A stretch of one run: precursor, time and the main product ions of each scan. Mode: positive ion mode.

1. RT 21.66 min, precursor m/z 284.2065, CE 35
mz:239.1037 int:100 | mz:240.1730 int:10

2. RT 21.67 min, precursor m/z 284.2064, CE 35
mz:239.0863 int:100 | mz:240.0861 int:7

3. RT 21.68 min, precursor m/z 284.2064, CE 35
mz:239.1214 int:100 | mz:240.1286 int:8

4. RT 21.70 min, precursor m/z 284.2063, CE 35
mz:239.1629 int:100 | mz:240.2436 int:8

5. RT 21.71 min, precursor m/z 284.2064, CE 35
mz:239.1178 int:100 | mz:240.0926 int:8

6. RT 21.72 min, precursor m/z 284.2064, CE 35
mz:239.1343 int:100 | mz:240.1293 int:7

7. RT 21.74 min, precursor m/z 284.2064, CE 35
mz:239.1054 int:100 | mz:240.1113 int:7

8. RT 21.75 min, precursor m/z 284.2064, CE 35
mz:239.0938 int:100 | mz:240.1492 int:8

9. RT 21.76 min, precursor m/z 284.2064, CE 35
mz:239.1059 int:100 | mz:240.1942 int:8

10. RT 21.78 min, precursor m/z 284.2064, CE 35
mz:239.0933 int:100 | mz:240.1144 int:7

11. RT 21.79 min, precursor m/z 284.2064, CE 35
mz:239.1037 int:100 | mz:240.2137 int:7

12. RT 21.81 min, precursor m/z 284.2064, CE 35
mz:239.1555 int:100 | mz:240.1456 int:6

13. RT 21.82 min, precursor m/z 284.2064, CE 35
mz:239.0856 int:100 | mz:240.0859 int:7

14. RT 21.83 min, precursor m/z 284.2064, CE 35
mz:239.0802 int:100 | mz:240.2001 int:7

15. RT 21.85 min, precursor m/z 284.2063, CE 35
mz:239.1603 int:100 | mz:240.2401 int:7

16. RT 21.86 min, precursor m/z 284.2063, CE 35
mz:239.1257 int:100 | mz:240.2096 int:8

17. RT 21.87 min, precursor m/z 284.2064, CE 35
mz:239.1201 int:100 | mz:240.1886 int:9

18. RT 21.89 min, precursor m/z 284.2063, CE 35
mz:239.1180 int:100 | mz:240.1032 int:6

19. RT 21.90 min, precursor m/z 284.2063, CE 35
mz:239.0976 int:100 | mz:240.1671 int:8

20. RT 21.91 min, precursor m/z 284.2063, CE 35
mz:239.1402 int:100 | mz:240.1866 int:8

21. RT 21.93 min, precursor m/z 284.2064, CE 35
mz:239.1097 int:100 | mz:240.1221 int:7

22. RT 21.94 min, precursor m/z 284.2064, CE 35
mz:239.1389 int:100 | mz:240.1109 int:8

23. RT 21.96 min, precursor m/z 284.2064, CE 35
mz:239.1269 int:100 | mz:240.2215 int:7

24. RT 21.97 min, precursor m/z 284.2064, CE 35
mz:239.0953 int:100 | mz:240.1173 int:7

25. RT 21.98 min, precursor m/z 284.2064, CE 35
mz:239.1425 int:100 | mz:240.2275 int:8

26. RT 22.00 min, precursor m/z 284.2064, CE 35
mz:239.0956 int:100 | mz:240.2169 int:9

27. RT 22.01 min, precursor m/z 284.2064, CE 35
mz:239.1333 int:100 | mz:240.1924 int:8

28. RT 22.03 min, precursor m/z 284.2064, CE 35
mz:239.0973 int:100 | mz:240.1157 int:6

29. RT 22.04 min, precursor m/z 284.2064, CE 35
mz:239.0717 int:100 | mz:240.2104 int:9

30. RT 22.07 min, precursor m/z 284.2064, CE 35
mz:239.1347 int:100 | mz:240.2165 int:9

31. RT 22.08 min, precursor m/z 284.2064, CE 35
mz:239.0687 int:100 | mz:240.1102 int:7

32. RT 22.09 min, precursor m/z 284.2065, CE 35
mz:239.0902 int:100 | mz:240.1910 int:8

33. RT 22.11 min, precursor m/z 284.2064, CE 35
mz:239.1062 int:100 | mz:240.2430 int:7

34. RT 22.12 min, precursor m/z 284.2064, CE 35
mz:239.1507 int:100 | mz:240.1605 int:8

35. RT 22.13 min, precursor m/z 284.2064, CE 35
mz:239.0813 int:100 | mz:240.1053 int:7

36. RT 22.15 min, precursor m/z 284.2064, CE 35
mz:239.1711 int:100 | mz:240.1684 int:8

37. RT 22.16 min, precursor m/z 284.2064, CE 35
mz:239.1444 int:100 | mz:240.2588 int:7

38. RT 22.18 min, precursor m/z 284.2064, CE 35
mz:239.1342 int:100 | mz:240.0878 int:7

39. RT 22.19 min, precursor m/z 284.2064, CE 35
mz:239.1175 int:100 | mz:240.2165 int:9

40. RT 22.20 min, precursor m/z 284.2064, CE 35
mz:239.0682 int:100 | mz:240.1076 int:7

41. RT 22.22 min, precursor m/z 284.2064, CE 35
mz:239.1675 int:100 | mz:240.2514 int:8

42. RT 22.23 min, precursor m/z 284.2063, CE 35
mz:239.1039 int:100 | mz:240.1237 int:7

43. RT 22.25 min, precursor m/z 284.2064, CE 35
mz:239.1111 int:100 | mz:240.1681 int:7

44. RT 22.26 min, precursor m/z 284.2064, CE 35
mz:239.1132 int:100 | mz:240.1200 int:8

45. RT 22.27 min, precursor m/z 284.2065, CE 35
mz:239.0904 int:100 | mz:240.1848 int:7

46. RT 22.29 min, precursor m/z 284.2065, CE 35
mz:239.0791 int:100 | mz:240.2131 int:8

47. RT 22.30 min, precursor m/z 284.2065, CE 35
mz:239.1440 int:100 | mz:240.1868 int:7

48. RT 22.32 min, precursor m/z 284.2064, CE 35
mz:239.1346 int:100 | mz:240.2648 int:8

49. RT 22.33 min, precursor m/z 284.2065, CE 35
mz:239.1504 int:100 | mz:240.1657 int:8

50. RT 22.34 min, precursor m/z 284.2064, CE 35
mz:239.0582 int:100 | mz:240.1255 int:7

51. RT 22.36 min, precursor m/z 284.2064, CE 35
mz:239.1558 int:100 | mz:240.2502 int:6

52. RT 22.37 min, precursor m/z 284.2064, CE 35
mz:239.1196 int:100 | mz:240.1161 int:7

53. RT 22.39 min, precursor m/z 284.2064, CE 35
mz:239.0955 int:100 | mz:240.2345 int:6

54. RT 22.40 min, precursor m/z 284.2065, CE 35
mz:239.1008 int:100 | mz:240.0600 int:7

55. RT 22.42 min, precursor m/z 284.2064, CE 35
mz:239.1290 int:100 | mz:240.2197 int:7

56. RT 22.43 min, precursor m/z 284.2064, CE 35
mz:239.0894 int:100 | mz:240.1185 int:7

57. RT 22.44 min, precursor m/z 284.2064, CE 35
mz:239.0936 int:100 | mz:240.1178 int:7

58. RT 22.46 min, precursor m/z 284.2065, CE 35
mz:239.1100 int:100 | mz:240.1827 int:8

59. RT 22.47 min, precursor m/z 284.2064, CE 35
mz:239.1530 int:100 | mz:240.2103 int:6

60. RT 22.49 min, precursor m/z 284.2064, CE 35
mz:239.1592 int:100 | mz:240.1709 int:6

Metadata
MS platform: LTQ-FT (Thermo Fisher Scientific)
Sample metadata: blank injection
Project: Lotus japonicus flower metabolite analysis
Repository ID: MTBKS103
